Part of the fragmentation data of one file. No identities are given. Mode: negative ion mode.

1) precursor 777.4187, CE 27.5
mass: 61.987,71.012,78.957,201.113,209.118,227.128,235.082,253.093,277.217,437.204,445.207,493.113,513.304,521.365,690.150,777.422
Abundance: 33,8,7,46,83,19,16,10,100,11,8,6,9,6,7,25

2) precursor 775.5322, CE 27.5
mass: 61.987
Abundance: 100

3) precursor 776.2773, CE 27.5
mass: 57.033,59.012,83.049,97.065,163.112,179.143,195.138,223.133,241.144,242.148,271.049,283.155,284.159,286.072
Abundance: 3,12,5,3,6,4,17,16,100,7,2,53,5,3

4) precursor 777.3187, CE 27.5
mass: 57.033,59.012,71.013,72.992,73.028,85.028,87.007,89.023,93.034,95.013,101.023,103.039,108.021,111.008,113.023,119.034,119.049,124.006,143.034,151.075,157.050,160.040,161.045,163.040,179.056,205.050,205.087,221.118,247.082,247.100,265.093,266.097,349.169,367.177,615.266,777.320
Abundance: 8,35,71,3,3,27,2,23,3,3,18,62,3,2,11,10,3,3,3,3,13,6,5,2,8,3,14,4,18,11,100,4,2,4,18,59

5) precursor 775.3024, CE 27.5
mass: 57.033,59.012,71.012,73.028,80.964,83.012,85.028,87.008,89.023,101.023,103.039,108.021,109.029,113.023,115.039,119.034,119.049,121.029,137.024,152.010,153.018,161.044,163.039,163.112,178.026,187.111,189.092,193.050,207.102,265.093,455.193,527.216,587.214,739.251,757.291,775.305
Abundance: 9,46,27,7,4,5,26,3,9,17,34,7,3,11,7,5,11,4,3,7,3,4,6,3,3,4,3,4,4,35,5,3,6,3,3,100

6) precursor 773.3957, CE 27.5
mass: 59.012,61.987,71.013,73.028,85.028,101.023,108.020,113.023,119.049,137.023,149.060,150.068,163.039,163.075,164.084,178.099,179.107,343.250,345.228,464.315,478.327,479.336,506.325,507.329,524.339,525.342,526.344,687.401,729.406,730.410
Abundance: 10,5,6,2,5,4,2,3,3,2,5,33,2,10,7,2,19,2,5,5,2,6,3,2,4,19,3,2,100,22

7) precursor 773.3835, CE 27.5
mass: 61.987
Abundance: 100

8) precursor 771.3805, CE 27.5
mass: 59.012,61.987,71.012,73.028,85.029,101.023,123.080,149.059,150.068,163.075,164.083,179.107,229.107,341.233,343.212,364.226,462.298,476.313,477.322,504.310,505.316,522.320,523.327,524.330,727.391,728.395
Abundance: 8,4,5,2,3,3,3,2,36,9,7,19,2,2,4,2,2,2,5,2,2,4,19,2,100,21

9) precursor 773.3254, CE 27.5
mass: 78.958,79.956,96.959
Abundance: 5,3,100

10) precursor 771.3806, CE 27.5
mass: 59.012,61.987,71.012,149.060,150.068,151.003,151.071,163.075,164.083,178.099,179.107,201.019,343.212,364.226,462.299,477.322,504.308,505.315,522.320,523.327,524.330,619.308,685.378,727.391,728.395
Abundance: 9,2,2,2,45,3,3,8,8,2,24,3,5,3,3,6,2,2,2,23,4,2,2,100,21

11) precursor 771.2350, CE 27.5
mass: 59.012,71.012,73.028,85.028,89.023,93.033,101.023,103.039,113.023,136.016,137.023,138.055,151.039,179.034,209.045,239.056,265.093,281.066,341.124,385.114,386.118
Abundance: 9,6,2,6,3,18,5,14,3,6,48,4,2,22,4,15,31,2,2,100,7

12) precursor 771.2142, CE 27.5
mass: 57.033,59.012,61.987,65.002,71.012,83.013,85.028,89.023,93.033,101.023,107.013,113.023,117.033,119.049,125.023,145.028,149.024,150.031,151.003,165.018,165.055,176.011,177.019,191.034,194.021,209.045,255.030,269.046,271.061,272.064,285.041,579.172,580.174,625.178,677.175,771.209
Abundance: 5,23,8,18,15,10,8,6,11,9,26,7,8,45,25,17,7,33,100,7,6,60,11,71,7,17,5,37,60,6,9,59,10,11,6,76

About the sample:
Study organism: Citrus trifoliata
MS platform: Q Exactive
Dataset: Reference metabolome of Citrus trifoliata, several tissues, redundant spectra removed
